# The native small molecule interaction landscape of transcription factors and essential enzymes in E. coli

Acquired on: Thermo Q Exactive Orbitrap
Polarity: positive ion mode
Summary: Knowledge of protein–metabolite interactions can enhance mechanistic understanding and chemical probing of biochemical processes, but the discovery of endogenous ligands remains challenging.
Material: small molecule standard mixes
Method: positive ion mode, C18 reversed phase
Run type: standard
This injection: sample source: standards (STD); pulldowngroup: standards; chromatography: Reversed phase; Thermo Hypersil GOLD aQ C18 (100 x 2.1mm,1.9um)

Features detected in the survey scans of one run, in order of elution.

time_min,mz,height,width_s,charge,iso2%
0.14,528.795,4.1e4,21,-,-
0.16,402.830,1.3e5,26,-,-
0.16,351.850,8.6e4,17,-,-
0.16,569.699,8.5e4,23,-,-
0.16,237.945,6.4e4,19,-,-
0.16,173.870,6.1e4,22,-,-
0.16,337.803,5.5e4,17,-,-
0.17,205.988,2.8e5,24,-,-
0.17,481.725,2.3e5,17,-,-
0.17,393.850,2.0e5,25,-,-
0.17,342.886,1.7e5,13,-,-
0.17,245.865,1.7e5,12,-,-
0.17,159.946,1.4e5,25,-,-
0.17,495.741,1.3e5,16,-,-
0.17,188.877,1.2e5,20,-,-
0.17,207.886,7.8e4,13,-,-
0.17,174.962,7.0e4,18,-,-
0.17,509.720,6.8e4,18,-,-
0.17,189.876,6.8e4,15,-,-
0.17,396.782,6.4e4,20,-,-
0.17,277.891,5.7e4,16,-,-
0.17,216.873,5.3e4,19,-,-
0.17,455.796,4.8e4,19,-,-
0.17,542.713,4.6e4,18,-,-
0.17,381.837,4.5e4,13,-,-
0.17,295.921,4.5e4,22,-,-
0.17,426.778,4.3e4,11,-,-
0.17,209.891,4.3e4,20,-,-
0.17,462.728,4.2e4,10,-,-
0.17,438.793,4.1e4,14,-,-
0.17,402.890,3.9e4,9,-,-
0.17,237.960,3.8e4,18,-,-
0.19,480.767,2.8e5,16,-,-
0.19,316.797,2.2e5,18,-,-
0.19,206.888,2.1e5,21,-,-
0.19,192.972,2.0e5,25,-,-
0.19,202.873,1.9e5,21,-,-
0.19,268.904,1.8e5,22,-,-
0.19,178.922,1.8e5,28,-,-
0.19,467.747,1.7e5,16,-,-
